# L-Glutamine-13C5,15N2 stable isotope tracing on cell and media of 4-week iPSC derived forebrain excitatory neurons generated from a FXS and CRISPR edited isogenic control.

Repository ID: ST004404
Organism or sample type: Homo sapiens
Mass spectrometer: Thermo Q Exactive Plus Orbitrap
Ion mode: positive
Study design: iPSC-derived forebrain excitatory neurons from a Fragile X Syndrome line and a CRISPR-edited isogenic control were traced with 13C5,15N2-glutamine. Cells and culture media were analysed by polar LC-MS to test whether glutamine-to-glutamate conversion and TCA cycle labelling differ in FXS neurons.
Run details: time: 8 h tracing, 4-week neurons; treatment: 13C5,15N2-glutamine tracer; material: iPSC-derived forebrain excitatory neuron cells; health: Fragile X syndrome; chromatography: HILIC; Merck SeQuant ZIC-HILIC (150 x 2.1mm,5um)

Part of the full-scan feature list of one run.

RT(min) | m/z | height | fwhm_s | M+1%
15.52 | 260.912 | 4.3e4 | 16 | -
15.55 | 186.961 | 7.7e4 | 123 | -
15.55 | 240.143 | 6.3e4 | 68 | -
15.55 | 284.927 | 5.2e4 | 10 | -
15.55 | 286.310 | 4.0e4 | 6 | -
15.57 | 135.117 | 5.3e4 | 12 | -
15.57 | 326.280 | 4.8e4 | 14 | -
15.57 | 99.100 | 4.5e4 | 14 | -
15.57 | 188.092 | 4.5e4 | 33 | -
15.60 | 374.903 | 1.3e5 | 126 | -
15.60 | 112.062 | 4.0e4 | 9 | -
15.62 | 438.841 | 6.2e4 | 55 | -
15.62 | 172.146 | 5.2e4 | 29 | -
15.65 | 159.157 | 4.9e4 | 16 | -
15.67 | 129.055 | 6.4e4 | 146 | -
15.67 | 251.147 | 6.2e4 | 12 | -
15.67 | 195.113 | 4.5e4 | 9 | -
15.67 | 127.062 | 4.0e4 | 14 | -
15.69 | 158.093 | 5.7e4 | 13 | -
15.69 | 213.148 | 4.2e4 | 19 | -
15.69 | 150.077 | 3.9e4 | 7 | -
15.69 | 222.149 | 3.8e4 | 17 | -
15.72 | 153.091 | 6.8e4 | 116 | -
15.72 | 291.640 | 5.9e4 | 66 | -
15.72 | 198.128 | 5.8e4 | 24 | -
15.72 | 173.117 | 5.3e4 | 10 | -
15.72 | 129.139 | 4.5e4 | 10 | -
15.72 | 232.169 | 4.1e4 | 17 | -
15.74 | 358.233 | 5.7e4 | 38 | -
15.74 | 383.217 | 5.1e4 | 94 | -
15.74 | 193.122 | 5.0e4 | 17 | -
15.74 | 180.113 | 4.5e4 | 13 | -
15.74 | 184.097 | 3.6e4 | 12 | -
15.76 | 428.275 | 2.2e5 | 238 | -
15.76 | 313.176 | 6.1e4 | 66 | -
15.76 | 182.118 | 5.5e4 | 85 | -
15.76 | 196.126 | 5.0e4 | 19 | -
15.76 | 222.098 | 4.8e4 | 14 | -
15.76 | 133.101 | 4.1e4 | 19 | -
15.79 | 284.961 | 6.7e4 | 48 | -
15.79 | 314.269 | 6.1e4 | 108 | -
15.79 | 178.036 | 5.2e4 | 42 | -
15.79 | 110.097 | 5.1e4 | 17 | -
15.81 | 187.945 | 6.9e4 | 76 | -
15.81 | 97.065 | 6.4e4 | 50 | -
15.81 | 203.183 | 5.1e4 | 10 | -
15.81 | 365.207 | 4.9e4 | 33 | -
15.81 | 181.122 | 4.4e4 | 17 | -
15.84 | 127.087 | 8.1e5 | 12 | -
15.84 | 296.926 | 1.1e5 | 45 | -
15.84 | 297.960 | 1.0e5 | 146 | -
15.84 | 105.070 | 5.3e4 | 7 | -
15.84 | 86.084 | 5.1e4 | 17 | -
15.84 | 191.179 | 4.9e4 | 12 | -
15.84 | 113.112 | 4.0e4 | 13 | -
15.86 | 162.113 | 8.2e4 | 61 | -
15.86 | 135.117 | 5.0e4 | 17 | -
15.86 | 285.200 | 5.0e4 | 17 | -
15.86 | 142.142 | 4.7e4 | 16 | -
15.86 | 311.269 | 4.3e4 | 9 | -
15.86 | 136.112 | 3.6e4 | 13 | -
15.88 | 74.095 | 1.3e5 | 17 | -
15.88 | 284.206 | 4.7e4 | 14 | -
15.88 | 141.091 | 4.2e4 | 7 | -
15.91 | 136.950 | 1.0e5 | 186 | -
15.91 | 176.092 | 5.2e4 | 36 | -
15.93 | 200.165 | 6.6e4 | 45 | -
15.93 | 122.970 | 6.0e4 | 14 | -
15.93 | 429.278 | 5.7e4 | 37 | -
15.93 | 209.165 | 5.3e4 | 22 | -
15.93 | 180.138 | 5.2e4 | 47 | -
15.93 | 198.001 | 4.3e4 | 17 | -
15.96 | 212.085 | 5.4e4 | 68 | -
15.98 | 186.944 | 4.2e5 | 172 | -
15.98 | 90.111 | 7.1e4 | 16 | -
15.98 | 378.874 | 6.0e4 | 23 | -
15.98 | 126.078 | 5.8e4 | 40 | -
15.98 | 98.080 | 5.7e4 | 23 | -
15.98 | 178.098 | 5.6e4 | 87 | -
15.98 | 103.131 | 5.4e4 | 74 | -
15.98 | 113.060 | 5.2e4 | 14 | -
15.98 | 124.004 | 4.0e4 | 14 | -
15.98 | 286.212 | 4.0e4 | 10 | -
16.00 | 149.096 | 6.8e4 | 147 | -
16.00 | 219.983 | 5.4e4 | 58 | -
16.00 | 284.927 | 5.0e4 | 23 | -
16.03 | 278.248 | 6.6e4 | 66 | -
16.03 | 163.087 | 5.5e4 | 24 | -
16.03 | 226.904 | 4.8e4 | 16 | -
16.05 | 238.180 | 5.7e4 | 162 | -
16.05 | 272.185 | 5.5e4 | 137 | -
16.05 | 217.191 | 5.4e4 | 19 | -
16.05 | 101.035 | 4.1e4 | 10 | -
16.08 | 127.087 | 9.9e5 | 22 | -
16.08 | 185.128 | 5.8e4 | 14 | -
16.08 | 221.074 | 5.4e4 | 33 | -
16.10 | 175.098 | 7.9e4 | 53 | -
16.10 | 186.912 | 5.7e4 | 20 | -
16.10 | 160.965 | 5.4e4 | 87 | -
16.12 | 362.897 | 5.8e4 | 23 | -
